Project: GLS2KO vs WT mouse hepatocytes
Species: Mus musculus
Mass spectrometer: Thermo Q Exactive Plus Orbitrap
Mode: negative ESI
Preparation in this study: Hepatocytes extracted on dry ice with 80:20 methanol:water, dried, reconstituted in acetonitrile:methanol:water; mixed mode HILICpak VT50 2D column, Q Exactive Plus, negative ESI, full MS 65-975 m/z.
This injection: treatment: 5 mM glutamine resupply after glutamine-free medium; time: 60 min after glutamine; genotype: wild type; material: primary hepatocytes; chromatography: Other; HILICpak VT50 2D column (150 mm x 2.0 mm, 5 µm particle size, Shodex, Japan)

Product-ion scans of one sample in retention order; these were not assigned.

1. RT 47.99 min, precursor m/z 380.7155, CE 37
**> 70 %** 126.9055
**≤ 10 %** 310.2289	67.8998

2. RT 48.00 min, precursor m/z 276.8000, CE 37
**> 70 %** 276.8002	126.9055
**≤ 10 %** 244.9050	233.1114

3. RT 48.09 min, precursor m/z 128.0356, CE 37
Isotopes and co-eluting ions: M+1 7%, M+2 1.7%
**> 70 %** 128.0356
**10–30 %** 119.9643	81.9003	72.3761	68.2013

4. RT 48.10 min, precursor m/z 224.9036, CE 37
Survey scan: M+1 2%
**> 70 %** 126.9054
**≤ 10 %** 224.9046	71.8808

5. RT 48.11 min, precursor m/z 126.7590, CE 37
**> 70 %** 126.9053
**≤ 10 %** 127.0516

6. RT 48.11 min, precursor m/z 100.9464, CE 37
**> 70 %** 100.9463
**≤ 10 %** 52.0118

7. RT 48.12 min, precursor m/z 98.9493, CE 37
**> 70 %** 98.9493
**≤ 10 %** 97.2861	82.9544	81.0630	71.6733	71.6699	56.7756

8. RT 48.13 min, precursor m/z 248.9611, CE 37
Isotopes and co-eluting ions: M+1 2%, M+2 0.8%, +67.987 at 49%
**> 70 %** 112.9860
**≤ 10 %** 164.0636	149.5825	108.7009	80.0409	72.5424	71.5110	58.3309	53.7469

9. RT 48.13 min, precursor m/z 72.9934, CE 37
**> 70 %** 69.7674	59.3085	53.8235	51.0278

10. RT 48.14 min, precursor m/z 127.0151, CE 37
**> 70 %** 126.9054
**≤ 10 %** 127.0496

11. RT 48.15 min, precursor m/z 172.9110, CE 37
**> 70 %** 75.0090
**30–70 %** 154.9479
**≤ 10 %** 152.5569	120.5439	73.1933	54.1853

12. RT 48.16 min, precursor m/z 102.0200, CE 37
**> 70 %** 71.0036
**10–30 %** 97.3888	73.8051	68.2863	55.1123	54.1992

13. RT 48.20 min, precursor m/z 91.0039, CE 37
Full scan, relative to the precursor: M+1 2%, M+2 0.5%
**> 70 %** 71.2735
**10–30 %** 72.8346	69.9472	56.3800	52.3734

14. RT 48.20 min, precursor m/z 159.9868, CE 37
**> 70 %** 61.9885
**≤ 10 %** 135.1759	128.7009	121.7360	116.1608	103.8138	83.3253	62.9498	55.7902

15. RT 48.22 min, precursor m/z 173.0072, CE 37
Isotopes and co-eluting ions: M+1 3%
**> 70 %** 75.0089
**30–70 %** 154.9479
**≤ 10 %** 76.9702

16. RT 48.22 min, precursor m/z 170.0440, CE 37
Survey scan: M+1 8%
**> 70 %** 102.0561
**≤ 10 %** 101.0273	100.7214	68.5913	68.4477	52.3558

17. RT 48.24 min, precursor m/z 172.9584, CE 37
**> 70 %** 154.9479
**30–70 %** 75.0090
**10–30 %** 172.9586
**≤ 10 %** 76.9705

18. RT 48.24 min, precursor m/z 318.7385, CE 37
**> 70 %** 318.7383
**10–30 %** 126.9057	71.7221
**≤ 10 %** 115.3444	110.6077	109.2292	97.3896

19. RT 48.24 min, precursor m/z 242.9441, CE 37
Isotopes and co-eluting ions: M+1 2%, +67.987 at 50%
**> 70 %** 174.9574
**30–70 %** 146.9615
**10–30 %** 97.5215

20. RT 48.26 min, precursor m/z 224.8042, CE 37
**> 70 %** 126.9053
**30–70 %** 224.8041
**≤ 10 %** 130.0534	114.9521

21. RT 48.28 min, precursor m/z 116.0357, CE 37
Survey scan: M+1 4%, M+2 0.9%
**> 70 %** 116.0350	98.9076	85.6595	84.4813	50.2516
**30–70 %** 66.1880

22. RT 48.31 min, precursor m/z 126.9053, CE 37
**> 70 %** 126.9054

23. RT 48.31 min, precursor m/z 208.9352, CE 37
**> 70 %** 106.1043	84.3086	80.4113	64.2296	59.1528	56.0033	54.2789

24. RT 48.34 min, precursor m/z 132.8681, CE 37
**> 70 %** 132.8685
**10–30 %** 72.0309
**≤ 10 %** 82.9392	72.0273

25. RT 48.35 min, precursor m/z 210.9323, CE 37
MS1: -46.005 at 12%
**> 70 %** 167.1085	72.2731
**30–70 %** 184.5499	168.4576	134.4703	97.1453	87.4426	77.4465	77.2240	72.2223	67.2419	62.3920	50.3930

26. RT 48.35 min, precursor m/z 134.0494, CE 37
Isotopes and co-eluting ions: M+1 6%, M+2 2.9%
**> 70 %** 134.0479
**10–30 %** 107.0367
**≤ 10 %** 120.0469	89.0300	75.0579	65.9420

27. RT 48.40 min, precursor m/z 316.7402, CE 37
**> 70 %** 316.7402
**10–30 %** 126.9054

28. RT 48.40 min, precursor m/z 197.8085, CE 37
**> 70 %** 197.8086	162.8397
**30–70 %** 160.8426
**≤ 10 %** 130.0875

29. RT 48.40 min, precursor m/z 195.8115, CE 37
**> 70 %** 160.8426
**30–70 %** 195.8116

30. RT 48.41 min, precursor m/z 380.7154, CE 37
**> 70 %** 126.9054
**10–30 %** 380.7155
